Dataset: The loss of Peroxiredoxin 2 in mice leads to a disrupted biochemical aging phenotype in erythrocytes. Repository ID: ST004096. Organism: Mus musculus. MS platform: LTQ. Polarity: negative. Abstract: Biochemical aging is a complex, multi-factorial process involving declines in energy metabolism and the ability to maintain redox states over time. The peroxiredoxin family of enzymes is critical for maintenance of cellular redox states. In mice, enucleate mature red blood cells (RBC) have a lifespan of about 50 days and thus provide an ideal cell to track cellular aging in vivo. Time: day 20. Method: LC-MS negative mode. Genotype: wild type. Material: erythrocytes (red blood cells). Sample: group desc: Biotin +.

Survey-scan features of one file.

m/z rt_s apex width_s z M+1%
316.2 116 1.6e3 4 - -
377.0 116 1.6e3 3 - -
245.1 116 3.0e3 5 - -
441.3 116 1.8e3 2 - -
330.0 116 1.4e3 3 - -
221.1 117 2.8e3 2 - -
636.3 117 1.7e3 2 - -
237.1 117 1.3e3 5 - -
250.2 118 2.0e3 6 - -
246.9 118 1.8e3 10 - -
328.1 118 1.3e3 5 - -
178.2 118 6.2e3 3 - -
202.2 118 1.4e3 5 - -
329.0 119 2.4e3 5 - -
242.4 119 1.9e3 3 - -
229.0 119 6.1e3 14 - -
193.1 119 3.3e3 3 - -
266.9 120 2.2e3 2 - -
363.1 120 1.9e3 4 - -
365.3 120 1.5e3 4 - -
252.3 120 1.5e3 7 - -
314.7 120 1.4e3 8 - -
328.6 120 2.4e3 10 - -
610.7 121 1.7e3 3 - -
132.3 121 4.8e3 8 - -
443.1 121 3.4e3 2 - -
316.5 122 2.3e3 17 - -
330.6 122 2.2e3 13 - -
334.5 122 1.3e3 11 - -
300.8 123 2.2e3 13 - -
250.6 123 2.1e3 5 - -
372.8 123 1.7e3 8 - -
427.1 123 3.3e3 2 1 32
267.1 123 1.8e3 15 - -
445.3 123 1.4e3 3 - -
272.2 124 1.7e3 2 - -
270.2 124 1.6e3 5 - -
156.5 125 3.5e3 5 - -
222.1 126 2.7e3 3 - -
250.9 126 2.6e3 3 - -
206.2 126 1.5e3 4 - -
329.0 127 1.8e3 9 - -
329.9 127 2.0e3 6 - -
647.2 128 2.5e3 3 - -
439.3 128 1.2e4 3 - -
316.8 128 4.0e3 3 - -
456.5 128 2.5e3 2 - -
333.4 128 1.9e3 4 - -
246.1 128 1.5e3 5 - -
298.4 128 1.3e3 7 - -
415.4 129 7.1e3 3 - -
291.9 129 6.8e3 3 1 29
938.5 129 3.4e3 1 1 94
476.7 129 2.1e3 2 - -
461.5 129 1.9e3 4 - -
327.1 129 1.7e3 2 - -
269.3 129 5.9e3 3 - -
415.1 129 5.5e3 5 - -
244.2 129 2.9e3 3 - -
308.0 129 2.0e3 1 - -
835.7 129 1.8e3 2 - -
339.3 129 5.6e3 2 1 22
440.3 129 3.1e3 3 - -
648.3 129 1.8e3 4 1 63
834.1 129 1.6e3 1 - -
646.1 129 1.4e3 5 - -
122.4 130 1.6e4 7 - -
670.3 130 2.2e3 4 - -
268.6 130 1.7e3 3 - -
331.0 131 1.4e3 6 - -
120.3 131 3.8e3 4 - -
266.5 131 1.4e3 4 - -
242.3 132 2.0e3 12 - -
194.4 132 5.5e3 3 - -
381.2 132 1.5e3 5 - -
456.9 132 1.4e3 2 - -
170.2 133 3.6e3 4 - -
328.6 133 2.1e3 3 - -
192.1 133 5.0e3 2 - -
261.0 133 2.0e3 8 - -
287.0 133 1.5e3 3 - -
784.2 134 3.5e3 3 1 33
300.3 134 1.6e3 3 - -
191.1 135 2.8e3 2 - -
220.1 135 1.4e3 8 - -
156.1 135 1.4e3 5 - -
316.5 135 2.2e3 10 - -
313.6 135 1.5e3 5 - -
330.7 136 1.9e3 5 - -
242.3 136 1.8e3 4 - -
266.6 136 2.0e3 5 - -
434.2 136 1.4e3 3 - -
156.4 137 2.0e3 6 - -
363.0 137 1.6e3 9 - -
419.2 137 1.6e3 2 - -
276.5 137 1.4e3 2 - -
329.3 137 1.4e3 3 - -
244.3 138 2.6e3 3 - -
326.6 138 1.6e3 13 - -
270.2 139 2.9e3 5 - -
